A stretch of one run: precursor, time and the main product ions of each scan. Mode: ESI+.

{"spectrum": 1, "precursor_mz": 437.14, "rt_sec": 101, "peaks": [[63.9866, 43], [71.0496, 13], [85.0288, 22], [91.0547, 21], [437.1418, 999]]}

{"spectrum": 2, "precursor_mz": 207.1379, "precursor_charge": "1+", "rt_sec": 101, "peaks": [[95.0859, 982], [105.0701, 178], [107.0859, 290], [119.0857, 330], [121.1013, 213], [123.0805, 741], [123.1169, 169], [147.0804, 166], [147.1168, 262], [149.0961, 999], [161.1324, 327], [165.1273, 158], [189.1273, 352], [207.1379, 513]]}

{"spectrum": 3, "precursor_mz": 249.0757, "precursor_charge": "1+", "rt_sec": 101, "peaks": [[53.0393, 69], [69.0341, 223], [71.0497, 41], [81.0340, 999], [82.0373, 40], [91.0547, 37], [97.0287, 51], [99.0444, 69], [105.0338, 905], [106.0372, 50], [109.0287, 429], [123.0444, 47], [127.0394, 39], [249.0755, 96]]}

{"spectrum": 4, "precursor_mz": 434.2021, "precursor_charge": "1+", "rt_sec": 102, "peaks": [[57.0341, 64], [71.0497, 772], [75.0445, 59], [83.0495, 83], [85.0288, 999], [89.0602, 183], [91.0545, 166], [97.0287, 69], [105.0338, 136], [127.0388, 60], [129.0546, 333], [147.0436, 60], [147.0647, 29], [149.0960, 33]]}

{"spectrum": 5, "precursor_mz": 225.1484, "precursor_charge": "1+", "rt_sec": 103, "peaks": [[57.0342, 469], [95.0859, 476], [107.0858, 557], [109.0651, 363], [119.0858, 376], [121.1013, 479], [123.0805, 683], [137.0961, 469], [147.1168, 342], [149.0961, 999], [151.1115, 533], [161.1324, 480], [189.1273, 719], [207.1380, 594]]}

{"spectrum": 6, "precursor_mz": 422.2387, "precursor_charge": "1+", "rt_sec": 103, "peaks": [[85.0290, 154], [107.0856, 91], [121.1015, 134], [123.0806, 144], [135.0806, 147], [147.0443, 94], [147.1164, 99], [149.0961, 477], [151.0752, 102], [151.1117, 192], [161.1325, 232], [189.1274, 636], [207.1379, 999], [225.1486, 321]]}

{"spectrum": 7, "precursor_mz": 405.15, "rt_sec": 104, "peaks": [[85.0288, 36], [105.0339, 161], [107.0493, 185], [147.0435, 45], [149.0964, 44], [161.0597, 54], [167.0702, 999], [168.0736, 63], [175.0748, 55], [189.1275, 60], [191.0707, 43], [203.0708, 125], [207.1383, 39], [233.0812, 50]]}

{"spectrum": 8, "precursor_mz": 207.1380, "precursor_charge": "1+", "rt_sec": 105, "peaks": [[85.0290, 319], [95.0860, 739], [105.0339, 715], [105.0703, 222], [107.0860, 329], [119.0859, 375], [121.1014, 228], [123.0808, 716], [147.0806, 204], [147.1169, 290], [149.0962, 999], [161.1326, 400], [189.1276, 560], [207.1381, 749]]}

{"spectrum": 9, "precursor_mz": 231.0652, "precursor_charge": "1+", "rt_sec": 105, "peaks": [[81.0341, 58], [105.0339, 999], [106.0373, 47], [109.0288, 140], [231.0654, 127]]}

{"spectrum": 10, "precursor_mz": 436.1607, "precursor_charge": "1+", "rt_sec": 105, "peaks": [[81.0341, 32], [105.0339, 571], [106.0656, 266], [108.0812, 480], [109.0288, 50], [123.0444, 33], [123.0681, 32], [124.0760, 166], [134.0602, 145], [136.0759, 112], [152.0707, 999], [153.0741, 42], [170.0813, 307], [249.0762, 44]]}

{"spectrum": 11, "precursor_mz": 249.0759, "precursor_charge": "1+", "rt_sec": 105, "peaks": [[53.0393, 67], [69.0341, 207], [71.0497, 27], [81.0340, 999], [82.0373, 36], [97.0289, 30], [99.0443, 61], [105.0338, 739], [106.0372, 35], [109.0287, 402], [123.0441, 42], [127.0389, 31], [249.0757, 84]]}

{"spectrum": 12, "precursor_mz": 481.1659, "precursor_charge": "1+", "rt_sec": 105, "peaks": [[105.0335, 78], [127.0366, 53], [137.0598, 698], [138.0629, 58], [169.0477, 102], [217.0470, 27], [232.0706, 999], [233.0767, 181], [265.0854, 134], [271.0781, 318], [297.1122, 87], [450.1457, 32], [451.1568, 53], [481.1685, 619]]}

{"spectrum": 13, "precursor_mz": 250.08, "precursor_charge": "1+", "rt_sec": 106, "peaks": [[53.0393, 66], [69.0341, 222], [71.0498, 40], [81.0340, 999], [82.0373, 83], [85.0289, 23], [97.0288, 36], [99.0443, 64], [105.0338, 784], [106.0371, 99], [109.0287, 388], [110.0319, 45], [123.0442, 41], [127.0390, 48]]}

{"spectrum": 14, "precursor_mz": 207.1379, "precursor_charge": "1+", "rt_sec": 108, "peaks": [[67.0548, 121], [95.0859, 999], [105.0702, 170], [107.0858, 288], [119.0857, 341], [121.1013, 230], [123.0805, 700], [147.0804, 131], [147.1168, 332], [149.0961, 714], [161.1325, 438], [165.1274, 148], [189.1274, 429], [207.1378, 521]]}

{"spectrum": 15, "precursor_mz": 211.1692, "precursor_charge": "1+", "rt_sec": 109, "peaks": [[69.0705, 414], [83.0497, 400], [85.0289, 577], [93.0703, 354], [95.0859, 948], [109.1015, 999], [119.0857, 587], [121.1014, 877], [135.1169, 373], [137.0961, 583], [155.1066, 783], [175.1482, 452], [193.1589, 527], [211.1693, 428]]}

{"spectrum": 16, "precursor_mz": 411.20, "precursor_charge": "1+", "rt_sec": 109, "peaks": [[64.0901, 57], [167.0702, 999], [168.0735, 61], [185.0420, 39], [189.0521, 372], [203.0522, 115], [204.0560, 60], [205.0564, 29], [248.0663, 25], [411.1989, 970]]}

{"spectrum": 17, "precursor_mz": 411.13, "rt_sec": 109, "peaks": [[167.0702, 999], [168.0744, 34], [185.0422, 48], [189.0522, 354], [203.0525, 192], [204.0555, 98]]}

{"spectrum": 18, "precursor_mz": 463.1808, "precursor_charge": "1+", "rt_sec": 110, "peaks": [[137.0594, 10], [169.0478, 19], [185.0787, 33], [213.0728, 51], [251.0526, 8], [266.0759, 65], [301.0905, 8], [347.1311, 286], [348.1332, 29], [373.1472, 22], [403.1577, 117], [404.1623, 17], [419.1542, 22], [463.1787, 999]]}

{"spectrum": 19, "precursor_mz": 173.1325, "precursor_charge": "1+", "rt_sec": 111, "peaks": [[63.9302, 63], [81.0703, 24], [91.0545, 20], [105.0701, 38], [117.0699, 36], [119.0858, 52], [129.0700, 21], [131.0856, 654], [132.0886, 35], [143.0855, 19], [144.0930, 32], [145.1012, 207], [158.1089, 138], [173.1324, 999]]}

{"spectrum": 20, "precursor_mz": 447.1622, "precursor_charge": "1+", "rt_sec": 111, "peaks": [[105.0338, 34], [107.0496, 28], [189.0520, 494], [205.0482, 29], [235.0576, 53], [250.0809, 999], [251.0853, 65], [447.1616, 128]]}

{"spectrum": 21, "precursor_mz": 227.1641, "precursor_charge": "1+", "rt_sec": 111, "peaks": [[93.0703, 410], [95.0859, 420], [107.0858, 879], [109.1015, 525], [121.0651, 412], [121.1013, 999], [133.1011, 420], [149.0959, 495], [149.1322, 371], [151.1116, 856], [167.0702, 747], [173.1324, 436], [191.1429, 445], [209.0807, 427]]}

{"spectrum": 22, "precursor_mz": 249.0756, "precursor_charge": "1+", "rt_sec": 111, "peaks": [[53.0393, 69], [69.0341, 229], [71.0498, 36], [81.0340, 869], [85.0288, 37], [97.0286, 55], [99.0444, 74], [105.0338, 999], [106.0372, 33], [109.0287, 400], [123.0443, 52], [127.0391, 54], [159.0804, 48], [249.0752, 97]]}

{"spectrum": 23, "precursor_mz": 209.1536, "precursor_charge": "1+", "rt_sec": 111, "peaks": [[93.0702, 301], [95.0860, 299], [99.0808, 298], [107.0858, 667], [109.1015, 330], [121.0650, 252], [121.1013, 446], [133.1012, 299], [149.0961, 999], [149.1325, 391], [151.1117, 634], [173.1324, 258], [191.1431, 396], [209.1536, 550]]}

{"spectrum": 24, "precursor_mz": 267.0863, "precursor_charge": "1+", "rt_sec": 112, "peaks": [[69.0341, 70], [79.0547, 47], [81.0340, 62], [85.0289, 100], [95.0496, 20], [97.0287, 33], [105.0338, 999], [106.0371, 47], [109.0287, 31], [123.0441, 107], [127.0391, 27]]}

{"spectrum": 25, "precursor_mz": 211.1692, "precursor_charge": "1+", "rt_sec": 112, "peaks": [[69.0705, 461], [81.0704, 430], [85.0653, 306], [93.0703, 313], [95.0859, 999], [107.0858, 462], [109.1014, 800], [119.0856, 425], [123.1169, 358], [133.1012, 248], [135.1168, 671], [137.0960, 343], [175.1482, 319], [193.1587, 291]]}

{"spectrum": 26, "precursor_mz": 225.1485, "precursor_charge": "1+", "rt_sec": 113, "peaks": [[95.0859, 187], [99.0444, 525], [107.0858, 252], [119.0857, 146], [121.1014, 177], [123.0806, 500], [147.1165, 166], [149.0960, 999], [151.0753, 300], [151.1116, 410], [161.1324, 281], [171.1166, 162], [189.1274, 679], [207.1379, 602]]}

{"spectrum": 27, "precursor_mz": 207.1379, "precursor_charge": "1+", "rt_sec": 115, "peaks": [[85.0288, 247], [95.0859, 249], [105.0701, 253], [107.0858, 360], [119.0856, 283], [121.1012, 295], [123.0805, 816], [123.1169, 281], [147.1167, 327], [149.0960, 449], [151.0752, 200], [161.1323, 368], [189.1273, 542], [207.1378, 999]]}

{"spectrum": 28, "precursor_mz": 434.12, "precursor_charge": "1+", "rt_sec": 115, "peaks": [[283.0598, 652], [284.0639, 280], [295.0602, 86], [313.0703, 999], [314.0737, 392], [323.0907, 242], [324.0943, 91], [337.0703, 307], [338.0736, 115], [351.0858, 127], [367.0811, 116], [379.0811, 128], [397.0916, 248], [398.0953, 156]]}

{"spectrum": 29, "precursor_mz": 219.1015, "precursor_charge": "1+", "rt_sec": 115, "peaks": [[63.9257, 116], [105.0338, 111], [129.0698, 154], [131.0855, 295], [141.0699, 139], [157.0648, 174], [159.0804, 326], [169.0645, 151], [174.0674, 475], [175.0748, 128], [186.0675, 145], [189.0909, 999], [201.0910, 444], [219.1013, 430]]}

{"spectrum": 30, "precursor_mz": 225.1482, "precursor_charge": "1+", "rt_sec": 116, "peaks": [[85.0288, 689], [95.0858, 544], [99.0444, 999], [107.0858, 711], [109.0651, 409], [121.1014, 511], [123.0806, 775], [123.1169, 658], [147.1168, 394], [149.0959, 732], [151.1117, 551], [165.0067, 410], [189.1273, 735], [207.1381, 599]]}

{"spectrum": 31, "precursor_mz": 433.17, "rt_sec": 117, "peaks": [[283.0598, 546], [284.0651, 99], [295.0598, 87], [313.0702, 999], [314.0736, 120], [323.0908, 225], [337.0702, 266], [343.0813, 109], [351.0854, 124], [367.0810, 157], [379.0804, 161], [397.0911, 301], [415.1025, 81], [433.1674, 385]]}

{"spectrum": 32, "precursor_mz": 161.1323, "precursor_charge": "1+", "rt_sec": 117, "peaks": [[55.0549, 66], [69.0704, 36], [105.0701, 192], [119.0856, 999], [120.0888, 54], [121.1013, 35], [133.0649, 28], [133.1011, 225], [161.1323, 476]]}

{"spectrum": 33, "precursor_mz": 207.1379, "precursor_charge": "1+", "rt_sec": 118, "peaks": [[67.0547, 143], [85.0652, 143], [95.0858, 999], [105.0701, 145], [107.0857, 256], [119.0855, 300], [121.1013, 185], [123.0805, 966], [147.1168, 220], [149.0960, 496], [161.1322, 319], [165.1272, 163], [189.1272, 362], [207.1378, 418]]}

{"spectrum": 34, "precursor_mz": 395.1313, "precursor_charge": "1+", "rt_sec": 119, "peaks": [[105.0336, 25], [114.0911, 8], [238.7395, 6], [289.0888, 124], [395.1305, 999]]}

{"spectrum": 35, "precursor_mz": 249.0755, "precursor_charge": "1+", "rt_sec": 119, "peaks": [[53.0393, 71], [69.0340, 211], [71.0497, 39], [81.0339, 898], [82.0372, 30], [97.0287, 63], [99.0442, 64], [105.0337, 999], [106.0371, 44], [109.0286, 414], [123.0441, 62], [127.0391, 55], [159.0806, 39], [249.0750, 84]]}

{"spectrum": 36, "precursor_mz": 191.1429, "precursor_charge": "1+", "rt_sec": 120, "peaks": [[93.0703, 177], [95.0858, 174], [107.0858, 651], [121.1013, 304], [131.0856, 204], [133.1012, 302], [135.0803, 198], [145.1014, 148], [147.1167, 151], [149.0960, 209], [149.1324, 223], [163.1479, 152], [173.1323, 371], [191.1429, 999]]}

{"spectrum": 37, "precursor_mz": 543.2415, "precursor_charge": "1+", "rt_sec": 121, "peaks": [[357.9765, 8], [358.9846, 110], [375.9923, 15], [376.9958, 27], [411.1983, 98], [411.2492, 6], [412.2026, 14], [412.9954, 16], [543.2413, 999]]}

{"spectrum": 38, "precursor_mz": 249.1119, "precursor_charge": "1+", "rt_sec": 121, "peaks": [[69.0340, 176], [81.0339, 800], [105.0337, 844], [109.0286, 326], [129.0699, 222], [131.0854, 332], [157.0648, 171], [159.0803, 772], [161.0960, 248], [187.0752, 565], [189.0908, 304], [204.0779, 338], [231.1014, 188], [249.1118, 999]]}

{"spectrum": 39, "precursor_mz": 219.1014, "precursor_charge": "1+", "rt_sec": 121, "peaks": [[129.0699, 125], [131.0855, 307], [141.0698, 166], [157.0647, 172], [158.0726, 75], [159.0803, 307], [169.0645, 128], [174.0674, 448], [175.0747, 118], [186.0674, 130], [189.0909, 999], [190.0939, 77], [201.0908, 357], [219.1013, 388]]}

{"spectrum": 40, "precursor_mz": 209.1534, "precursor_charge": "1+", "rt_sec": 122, "peaks": [[93.0702, 395], [107.0858, 999], [109.0650, 365], [109.1014, 416], [121.1013, 797], [137.0959, 378], [149.0961, 486], [149.1323, 513], [151.1116, 511], [153.0910, 347], [163.1480, 328], [173.1325, 385], [191.1430, 614], [209.1535, 548]]}

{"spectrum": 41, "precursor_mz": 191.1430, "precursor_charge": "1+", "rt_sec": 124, "peaks": [[69.0341, 162], [71.0497, 164], [105.0702, 198], [107.0858, 419], [119.0857, 234], [121.1013, 367], [131.0856, 318], [133.1012, 471], [135.0805, 176], [145.1012, 186], [147.1168, 353], [149.1324, 188], [173.1324, 729], [191.1430, 999]]}

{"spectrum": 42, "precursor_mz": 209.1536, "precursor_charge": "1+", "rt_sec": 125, "peaks": [[95.0857, 259], [107.0857, 731], [109.0650, 537], [109.1013, 487], [121.1012, 999], [133.1011, 289], [137.0960, 251], [149.1323, 573], [151.1115, 393], [153.0908, 281], [163.1481, 265], [173.1323, 454], [191.1428, 730], [209.1535, 428]]}

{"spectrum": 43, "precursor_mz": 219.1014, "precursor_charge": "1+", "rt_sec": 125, "peaks": [[105.0337, 265], [129.0699, 136], [131.0855, 302], [141.0698, 146], [157.0646, 173], [159.0804, 283], [169.0643, 149], [174.0674, 447], [175.0752, 110], [186.0673, 113], [189.0908, 999], [190.0941, 82], [201.0908, 403], [219.1013, 425]]}

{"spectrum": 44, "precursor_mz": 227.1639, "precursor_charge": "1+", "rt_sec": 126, "peaks": [[81.0704, 142], [95.0496, 192], [95.0858, 160], [105.0338, 239], [107.0858, 406], [109.1015, 240], [121.1013, 999], [133.1012, 196], [135.1169, 150], [137.0959, 207], [149.1326, 206], [151.1117, 415], [173.1322, 243], [191.1429, 206]]}

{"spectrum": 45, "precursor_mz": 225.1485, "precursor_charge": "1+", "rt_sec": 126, "peaks": [[83.0496, 235], [95.0860, 252], [107.0859, 519], [109.0651, 197], [121.1014, 275], [123.0806, 901], [137.0962, 217], [147.1169, 217], [149.0962, 642], [151.0755, 368], [151.1118, 308], [161.1326, 371], [189.1274, 999], [207.1381, 574]]}

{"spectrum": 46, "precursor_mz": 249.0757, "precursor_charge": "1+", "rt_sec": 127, "peaks": [[53.0393, 62], [64.0037, 34], [69.0341, 234], [81.0340, 959], [82.0373, 36], [97.0288, 57], [99.0444, 69], [105.0338, 999], [106.0373, 47], [109.0287, 408], [123.0443, 58], [127.0392, 46], [159.0804, 35], [249.0756, 79]]}

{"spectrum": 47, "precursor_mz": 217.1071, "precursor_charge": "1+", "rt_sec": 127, "peaks": [[55.0549, 111], [83.0496, 182], [85.0653, 43], [87.0445, 57], [89.0237, 41], [89.0602, 82], [101.0600, 138], [111.0443, 641], [127.0755, 85], [129.0547, 69], [155.0702, 999], [156.0735, 57], [173.0808, 420], [217.1068, 206]]}

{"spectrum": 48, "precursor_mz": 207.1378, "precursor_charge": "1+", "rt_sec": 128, "peaks": [[85.0289, 167], [95.0859, 360], [105.0338, 354], [107.0858, 223], [119.0856, 174], [121.1014, 163], [123.0805, 418], [147.1167, 205], [149.0960, 999], [151.0754, 167], [161.1326, 195], [176.0831, 813], [189.1274, 430], [207.1378, 649]]}

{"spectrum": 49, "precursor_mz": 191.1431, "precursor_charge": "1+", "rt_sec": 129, "peaks": [[81.0704, 170], [95.0859, 171], [107.0858, 520], [109.1015, 194], [121.0650, 193], [121.1013, 374], [131.0856, 268], [133.1012, 984], [135.0805, 273], [147.1167, 177], [149.0962, 216], [149.1325, 298], [173.1325, 573], [191.1431, 999]]}

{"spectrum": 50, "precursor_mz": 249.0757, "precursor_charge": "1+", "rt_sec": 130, "peaks": [[53.0393, 70], [69.0341, 218], [71.0496, 41], [81.0340, 999], [95.0496, 51], [97.0287, 46], [99.0444, 64], [105.0338, 953], [106.0372, 45], [109.0286, 411], [123.0442, 60], [127.0391, 49], [161.0599, 49], [249.0755, 100]]}

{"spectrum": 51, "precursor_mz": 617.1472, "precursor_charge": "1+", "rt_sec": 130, "peaks": [[105.0337, 247], [109.0285, 33], [123.0441, 144], [127.0392, 32], [145.0256, 24], [211.0208, 40], [229.0318, 999], [230.0355, 36], [249.0755, 68], [289.0681, 103], [411.1051, 25]]}

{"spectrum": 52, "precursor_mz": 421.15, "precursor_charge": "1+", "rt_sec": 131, "peaks": [[105.0338, 30], [114.0917, 15], [131.0495, 7], [259.0573, 6], [308.0831, 5], [402.1245, 5], [421.1465, 999]]}

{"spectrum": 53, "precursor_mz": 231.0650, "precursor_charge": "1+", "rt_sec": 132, "peaks": [[55.0185, 108], [71.0133, 56], [81.0339, 96], [105.0337, 999], [106.0369, 50], [109.0285, 207], [129.0698, 35], [157.0645, 43], [161.0595, 179], [175.0752, 96], [185.0595, 211], [203.0699, 129], [213.0543, 166], [231.0648, 307]]}

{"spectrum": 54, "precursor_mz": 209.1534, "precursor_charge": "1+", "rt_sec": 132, "peaks": [[95.0859, 208], [107.0858, 423], [109.0652, 199], [121.1013, 361], [123.0808, 187], [133.1013, 185], [137.0962, 192], [149.0961, 237], [149.1325, 263], [151.1118, 323], [165.1275, 999], [173.1327, 187], [191.1432, 379], [209.1537, 341]]}

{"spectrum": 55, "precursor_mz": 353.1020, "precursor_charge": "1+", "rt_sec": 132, "peaks": [[71.0134, 92], [95.0495, 34], [105.0338, 999], [106.0371, 36], [123.0443, 37], [160.0520, 56], [161.0597, 300], [175.0754, 42], [185.0597, 88], [187.0390, 150], [201.0545, 23], [203.0703, 131], [213.0546, 70], [231.0652, 156]]}

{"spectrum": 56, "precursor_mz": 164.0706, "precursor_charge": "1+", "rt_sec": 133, "peaks": [[105.0338, 111], [107.0857, 16], [119.0494, 15], [123.0442, 647], [124.0475, 26], [131.0492, 40], [135.0442, 22], [137.0597, 107], [147.0439, 24], [164.0705, 999]]}

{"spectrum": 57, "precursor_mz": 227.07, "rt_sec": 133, "peaks": [[55.0185, 76], [105.0339, 39], [107.0859, 46], [121.1013, 28], [151.1118, 42], [153.0698, 63], [157.0647, 100], [171.0804, 64], [181.0647, 159], [185.0596, 86], [199.0754, 164], [209.0596, 474], [210.0635, 49], [227.0702, 999]]}

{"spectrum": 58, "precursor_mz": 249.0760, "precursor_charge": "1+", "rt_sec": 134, "peaks": [[53.0392, 69], [69.0340, 240], [81.0339, 999], [82.0372, 44], [97.0287, 50], [99.0443, 64], [105.0337, 862], [106.0370, 37], [109.0286, 420], [123.0441, 56], [127.0385, 35], [161.0596, 51], [185.0594, 33], [249.0750, 95]]}

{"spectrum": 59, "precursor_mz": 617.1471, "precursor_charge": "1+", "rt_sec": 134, "peaks": [[81.0338, 27], [97.0287, 39], [105.0337, 309], [109.0286, 48], [123.0441, 168], [127.0388, 33], [145.0258, 44], [193.0098, 53], [229.0317, 999], [230.0354, 41], [249.0757, 74], [289.0676, 195], [411.1021, 33], [429.1137, 27]]}

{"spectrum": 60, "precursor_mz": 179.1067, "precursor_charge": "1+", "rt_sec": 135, "peaks": [[91.0546, 54], [93.0703, 132], [105.0703, 77], [107.0859, 324], [109.1016, 36], [119.0856, 51], [121.0651, 58], [133.1013, 524], [134.9562, 52], [135.1170, 38], [147.0440, 85], [151.1116, 33], [161.0962, 269], [179.1067, 999]]}

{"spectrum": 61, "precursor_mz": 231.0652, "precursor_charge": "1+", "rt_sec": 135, "peaks": [[55.0186, 179], [71.0134, 96], [81.0341, 90], [105.0339, 999], [109.0288, 190], [157.0650, 69], [160.0522, 57], [161.0598, 290], [175.0755, 149], [185.0599, 351], [189.0547, 57], [203.0704, 188], [213.0548, 245], [231.0654, 324]]}

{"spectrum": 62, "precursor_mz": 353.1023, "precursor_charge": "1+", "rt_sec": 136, "peaks": [[71.0133, 79], [95.0496, 26], [105.0338, 999], [106.0370, 40], [123.0442, 36], [147.0442, 21], [160.0516, 51], [161.0596, 273], [175.0754, 35], [185.0596, 81], [187.0389, 140], [203.0701, 118], [213.0547, 53], [231.0652, 172]]}

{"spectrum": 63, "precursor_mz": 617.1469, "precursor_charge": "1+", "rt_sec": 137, "peaks": [[105.0338, 193], [109.0287, 26], [123.0442, 124], [127.0394, 22], [145.0262, 38], [167.0318, 30], [193.0113, 48], [229.0317, 999], [230.0362, 29], [249.0755, 58], [289.0676, 112], [411.1044, 30], [429.1147, 24], [617.1459, 24]]}

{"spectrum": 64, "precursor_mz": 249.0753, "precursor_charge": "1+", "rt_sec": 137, "peaks": [[53.0393, 71], [69.0340, 213], [81.0340, 999], [97.0288, 50], [99.0445, 62], [105.0337, 886], [106.0370, 38], [109.0286, 422], [123.0442, 64], [127.0394, 36], [161.0593, 51], [185.0596, 40], [203.0700, 36], [249.0753, 109]]}

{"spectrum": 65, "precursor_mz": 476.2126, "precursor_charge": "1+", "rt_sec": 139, "peaks": [[57.0342, 210], [61.0290, 158], [69.0340, 233], [73.0290, 999], [85.0288, 857], [97.0287, 556], [114.0916, 267], [115.0392, 367], [127.0391, 262], [133.0495, 249], [133.0646, 86], [137.0596, 146], [145.0495, 180], [165.0910, 333]]}

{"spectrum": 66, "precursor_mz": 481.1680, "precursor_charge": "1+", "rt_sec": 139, "peaks": [[155.0316, 20], [169.0472, 21], [215.0525, 115], [229.0683, 65], [245.0631, 27], [257.0626, 22], [259.0579, 21], [275.0750, 27], [291.0842, 39], [317.0840, 337], [349.1256, 207], [350.1294, 23], [440.1294, 21], [481.1679, 999]]}

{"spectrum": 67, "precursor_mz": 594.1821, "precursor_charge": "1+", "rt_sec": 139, "peaks": [[81.0340, 53], [85.0289, 131], [97.0288, 78], [103.0394, 125], [105.0338, 999], [106.0372, 34], [109.0286, 122], [123.0442, 700], [127.0390, 104], [189.0546, 54], [213.0548, 37], [231.0647, 40], [249.0755, 168], [267.0867, 41]]}

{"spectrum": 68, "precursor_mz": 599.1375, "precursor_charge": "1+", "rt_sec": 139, "peaks": [[81.0338, 21], [85.0289, 20], [97.0287, 43], [105.0337, 298], [109.0288, 43], [123.0442, 190], [127.0392, 41], [145.0258, 31], [167.0314, 51], [211.0211, 999], [212.0248, 32], [249.0758, 63], [289.0678, 174], [411.1050, 38]]}

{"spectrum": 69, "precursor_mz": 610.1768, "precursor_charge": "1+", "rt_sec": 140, "peaks": [[69.0341, 44], [81.0339, 61], [85.0288, 119], [97.0287, 86], [103.0393, 97], [105.0337, 999], [106.0371, 32], [109.0286, 131], [123.0441, 512], [127.0390, 102], [137.0597, 33], [189.0543, 35], [249.0755, 186], [267.0857, 36]]}

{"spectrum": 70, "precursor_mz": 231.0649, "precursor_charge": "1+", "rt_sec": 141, "peaks": [[55.0185, 503], [71.0133, 271], [105.0337, 999], [109.0286, 192], [129.0699, 135], [147.0804, 126], [157.0646, 202], [160.0517, 122], [161.0595, 833], [175.0752, 432], [185.0595, 871], [203.0701, 526], [213.0544, 726], [231.0649, 547]]}

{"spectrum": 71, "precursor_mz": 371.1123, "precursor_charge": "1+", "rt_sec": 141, "peaks": [[55.0186, 40], [85.0290, 70], [105.0340, 999], [123.0444, 127], [147.0441, 42], [159.0441, 48], [161.0599, 83], [175.0759, 42], [177.0548, 47], [185.0599, 62], [187.0394, 36], [189.0548, 127], [203.0704, 53], [213.0550, 48]]}

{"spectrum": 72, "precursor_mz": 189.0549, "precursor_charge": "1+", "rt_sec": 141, "peaks": [[55.0186, 26], [91.0548, 38], [105.0340, 131], [105.0704, 151], [115.0547, 87], [132.0572, 11], [133.0651, 226], [134.0688, 12], [143.0494, 29], [160.0522, 69], [161.0600, 504], [162.0634, 34], [189.0549, 999]]}

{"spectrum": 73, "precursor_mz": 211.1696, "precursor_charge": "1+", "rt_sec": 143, "peaks": [[69.0706, 150], [81.0706, 163], [95.0861, 337], [107.0861, 193], [109.1017, 999], [119.0860, 211], [123.0809, 135], [133.1015, 195], [135.1172, 753], [137.0964, 181], [151.1122, 118], [151.1485, 137], [175.1485, 165], [193.1592, 130]]}

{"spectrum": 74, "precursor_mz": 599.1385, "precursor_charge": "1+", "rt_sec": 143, "peaks": [[69.0341, 22], [81.0340, 31], [97.0291, 46], [105.0340, 322], [109.0291, 55], [123.0444, 200], [127.0392, 35], [145.0264, 56], [211.0216, 999], [212.0248, 31], [249.0763, 81], [289.0688, 215], [411.1051, 41]]}

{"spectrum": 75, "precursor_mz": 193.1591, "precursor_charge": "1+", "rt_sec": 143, "peaks": [[81.0705, 202], [83.0499, 214], [95.0861, 402], [107.0860, 340], [109.1016, 723], [119.0860, 471], [121.1016, 301], [123.0809, 305], [133.1015, 364], [135.1171, 999], [137.0963, 305], [149.1328, 201], [175.1485, 487], [193.1591, 783]]}

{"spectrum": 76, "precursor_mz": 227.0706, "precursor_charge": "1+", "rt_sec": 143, "peaks": [[55.0187, 74], [105.0341, 39], [129.0704, 20], [143.0856, 18], [153.0702, 63], [157.0651, 129], [165.0703, 16], [171.0808, 64], [181.0651, 142], [185.0600, 77], [199.0758, 178], [209.0600, 399], [210.0637, 49], [227.0706, 999]]}

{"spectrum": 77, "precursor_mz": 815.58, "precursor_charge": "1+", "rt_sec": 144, "peaks": [[316.9674, 5], [427.3954, 6], [526.5607, 5], [815.5823, 999]]}

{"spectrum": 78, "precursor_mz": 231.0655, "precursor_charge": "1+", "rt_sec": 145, "peaks": [[55.0187, 235], [71.0135, 145], [81.0342, 98], [105.0340, 999], [109.0289, 222], [129.0704, 94], [157.0650, 106], [161.0600, 461], [175.0757, 219], [185.0600, 463], [189.0550, 74], [203.0707, 279], [213.0549, 374], [231.0656, 403]]}

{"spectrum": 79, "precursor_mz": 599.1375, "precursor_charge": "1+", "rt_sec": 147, "peaks": [[63.9904, 85], [63.9943, 56], [81.0340, 32], [97.0289, 45], [105.0338, 360], [109.0288, 56], [123.0444, 197], [127.0390, 36], [145.0260, 51], [211.0213, 999], [249.0750, 105], [289.0686, 256]]}

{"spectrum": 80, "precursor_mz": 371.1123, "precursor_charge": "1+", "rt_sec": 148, "peaks": [[85.0288, 69], [105.0337, 999], [106.0372, 43], [123.0440, 101], [147.0439, 45], [149.0597, 43], [159.0436, 47], [161.0594, 91], [175.0752, 47], [177.0545, 43], [185.0593, 51], [189.0542, 106], [203.0702, 56], [213.0547, 63]]}

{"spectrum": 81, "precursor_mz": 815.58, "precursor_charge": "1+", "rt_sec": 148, "peaks": [[63.9664, 5], [486.8329, 6], [554.8445, 6], [684.3007, 6], [815.5795, 999]]}

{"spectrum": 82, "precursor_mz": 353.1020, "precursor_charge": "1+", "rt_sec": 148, "peaks": [[63.9919, 36], [71.0133, 101], [95.0495, 27], [105.0338, 999], [106.0372, 27], [160.0517, 57], [161.0596, 318], [175.0754, 43], [185.0596, 92], [187.0389, 154], [189.0541, 24], [203.0701, 120], [213.0546, 71], [231.0650, 148]]}

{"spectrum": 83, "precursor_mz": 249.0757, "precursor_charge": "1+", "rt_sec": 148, "peaks": [[53.0392, 65], [69.0340, 227], [71.0497, 40], [81.0339, 999], [97.0287, 56], [99.0443, 61], [105.0337, 877], [106.0371, 43], [109.0285, 455], [123.0441, 62], [127.0387, 34], [161.0593, 76], [185.0596, 42], [249.0754, 96]]}

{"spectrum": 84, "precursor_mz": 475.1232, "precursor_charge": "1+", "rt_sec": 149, "peaks": [[283.0597, 603], [284.0651, 100], [295.0598, 334], [311.0550, 70], [313.0702, 999], [314.0738, 111], [323.0909, 95], [325.0707, 77], [337.0704, 214], [343.0807, 92], [351.0854, 92], [379.0807, 193], [397.0917, 96], [439.1010, 111]]}

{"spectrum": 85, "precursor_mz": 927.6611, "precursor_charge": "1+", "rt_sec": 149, "peaks": [[927.6611, 999]]}

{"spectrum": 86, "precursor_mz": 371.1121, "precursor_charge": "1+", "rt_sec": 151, "peaks": [[55.0185, 45], [63.8947, 60], [85.0289, 69], [105.0337, 999], [114.0915, 73], [123.0440, 102], [159.0442, 54], [161.0595, 87], [175.0751, 53], [177.0545, 50], [185.0596, 59], [189.0543, 125], [203.0700, 57], [213.0541, 50]]}

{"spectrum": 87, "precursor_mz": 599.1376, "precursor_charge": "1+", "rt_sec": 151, "peaks": [[81.0339, 21], [97.0286, 24], [105.0336, 234], [109.0284, 29], [114.0914, 23], [123.0440, 157], [127.0391, 29], [145.0256, 23], [211.0210, 999], [212.0243, 33], [249.0758, 51], [289.0678, 128], [411.1054, 31]]}

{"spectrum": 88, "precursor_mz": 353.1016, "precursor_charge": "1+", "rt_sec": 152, "peaks": [[71.0133, 82], [95.0496, 29], [105.0337, 999], [106.0372, 39], [147.0440, 24], [160.0517, 52], [161.0595, 306], [175.0748, 46], [185.0593, 86], [187.0388, 139], [189.0544, 32], [203.0701, 143], [213.0542, 67], [231.0649, 177]]}

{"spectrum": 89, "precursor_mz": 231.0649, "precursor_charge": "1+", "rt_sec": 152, "peaks": [[55.0185, 187], [71.0132, 82], [81.0339, 108], [105.0337, 999], [109.0285, 202], [143.0489, 67], [157.0646, 107], [161.0595, 325], [171.0435, 71], [175.0751, 243], [185.0595, 488], [203.0700, 363], [213.0545, 317], [231.0648, 410]]}

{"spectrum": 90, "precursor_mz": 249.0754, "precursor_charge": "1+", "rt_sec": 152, "peaks": [[53.0393, 56], [69.0341, 223], [81.0339, 999], [97.0287, 54], [99.0443, 62], [105.0337, 945], [106.0371, 46], [109.0286, 427], [121.0287, 39], [123.0441, 69], [127.0391, 38], [159.0806, 36], [161.0595, 64], [249.0750, 123]]}

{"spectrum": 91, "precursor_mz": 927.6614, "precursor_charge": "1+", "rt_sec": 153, "peaks": [[64.5818, 15], [131.0495, 6], [927.6609, 999]]}

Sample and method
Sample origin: Euphorbiaceae
Acquired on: Q-Exactive Plus
Preparation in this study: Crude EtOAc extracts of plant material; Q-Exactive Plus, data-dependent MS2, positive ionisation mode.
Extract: ethyl acetate
Material: plant crude extract
Setting: New Caledonia
Method: Q-Exactive Plus, ddMS2, positive mode
Title: New Caledonian Euphorbiaceae part1
